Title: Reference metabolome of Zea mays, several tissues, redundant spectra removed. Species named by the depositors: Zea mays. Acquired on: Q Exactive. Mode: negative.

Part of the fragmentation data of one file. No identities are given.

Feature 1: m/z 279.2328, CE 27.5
279.2330   100 / 159.9171   1 / 103.9250   1

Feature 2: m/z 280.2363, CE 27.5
280.2365   100 / 279.2330   10

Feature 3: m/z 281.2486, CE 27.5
281.2486   100

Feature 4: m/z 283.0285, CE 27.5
201.0257   77 / 159.0152   7 / 157.0356   5 / 59.0139   100

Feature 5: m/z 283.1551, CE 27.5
59.0139   100

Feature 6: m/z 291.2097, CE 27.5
222.8182   98 / 151.9688   100 / 92.1166   96 / 81.9291   86 / 61.9884   100

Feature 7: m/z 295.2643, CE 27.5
295.2643   100 / 228.0849   1

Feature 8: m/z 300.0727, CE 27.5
61.9884   100

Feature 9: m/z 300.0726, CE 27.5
61.9883   100

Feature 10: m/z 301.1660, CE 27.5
301.1662   90 / 285.1349   42 / 217.0723   100 / 203.0568   4 / 161.0639   9
159.0845   2 / 136.9732   3 / 134.9939   7

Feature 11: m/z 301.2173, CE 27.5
301.2173   100 / 59.0139   1

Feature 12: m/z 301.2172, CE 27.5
301.2175   100

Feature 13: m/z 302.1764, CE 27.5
166.1236   52 / 84.0454   100 / 61.9883   2

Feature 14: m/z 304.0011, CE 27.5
303.9998   10 / 203.9997   5 / 203.0224   6 / 202.0275   7 / 201.0256   4
162.0162   5 / 161.9895   20 / 161.0120   30 / 160.0160   25 / 159.0149   19
119.0016   8 / 118.0056   4 / 117.0041   4 / 78.9588   3 / 61.9883   100
60.0172   7 / 59.0139   86

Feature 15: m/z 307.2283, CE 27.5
307.2281   100

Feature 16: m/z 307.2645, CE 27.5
307.2647   100 / 61.9884   1

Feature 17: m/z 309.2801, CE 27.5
309.2802   100 / 246.1390   1

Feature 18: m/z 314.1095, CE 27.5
61.9883   100 / 59.0139   3

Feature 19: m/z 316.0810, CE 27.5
255.2321   3 / 219.8452   3 / 218.1034   8 / 146.0818   3 / 96.9692   19
96.9600   100 / 88.0403   6 / 78.9590   11 / 59.0138   4

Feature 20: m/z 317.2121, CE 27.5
317.2122   100 / 92.1171   1

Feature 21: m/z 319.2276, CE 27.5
319.2282   100 / 304.1523   1 / 59.0138   1

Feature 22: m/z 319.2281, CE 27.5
319.2280   100 / 59.0137   1

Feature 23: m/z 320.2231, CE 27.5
277.2173   100

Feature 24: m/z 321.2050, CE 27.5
321.2051   17 / 239.2018   100 / 59.0139   24

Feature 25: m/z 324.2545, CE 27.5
281.2486   100 / 279.2678   6 / 183.0120   37 / 182.1190   4 / 92.1237   2

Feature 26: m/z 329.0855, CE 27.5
134.0473   2 / 61.9884   100

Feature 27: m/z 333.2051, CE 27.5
333.2050   17 / 252.2041   3 / 251.2017   100 / 59.0139   24

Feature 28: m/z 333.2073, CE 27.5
333.2075   100 / 59.0137   1

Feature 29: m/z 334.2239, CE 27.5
61.9883   100

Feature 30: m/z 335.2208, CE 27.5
335.2208   19 / 254.2200   3 / 253.2173   100 / 59.0138   18

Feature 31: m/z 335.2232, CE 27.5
335.2231   100 / 148.0531   1

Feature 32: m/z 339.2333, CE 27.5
339.2332   36 / 163.1128   100

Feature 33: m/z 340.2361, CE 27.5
340.2366   53 / 164.1161   68 / 163.1129   100

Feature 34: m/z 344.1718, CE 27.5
301.1672   45 / 283.2650   23 / 217.0726   34 / 134.8946   100 / 102.8819   17
86.9779   16 / 59.0139   19 / 54.9965   17

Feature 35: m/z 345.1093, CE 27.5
61.9883   100

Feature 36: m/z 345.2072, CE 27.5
345.2074   100 / 287.2019   29 / 269.1908   1

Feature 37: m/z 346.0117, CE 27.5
204.0000   32 / 203.0229   6 / 202.0273   5 / 201.0257   5 / 61.9883   100
60.0172   2 / 59.0139   24

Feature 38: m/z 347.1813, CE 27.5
311.2219   13 / 309.2079   46 / 298.2086   9 / 291.1972   36 / 251.1654   19
111.1134   7 / 92.1239   15 / 91.9791   8 / 81.0956   7 / 72.9430   12
61.9885   11 / 59.0139   100 / 51.0388   7

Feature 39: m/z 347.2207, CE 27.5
347.2206   19 / 265.2173   100 / 59.0139   19

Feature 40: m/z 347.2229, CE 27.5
347.2228   100 / 75.0088   6
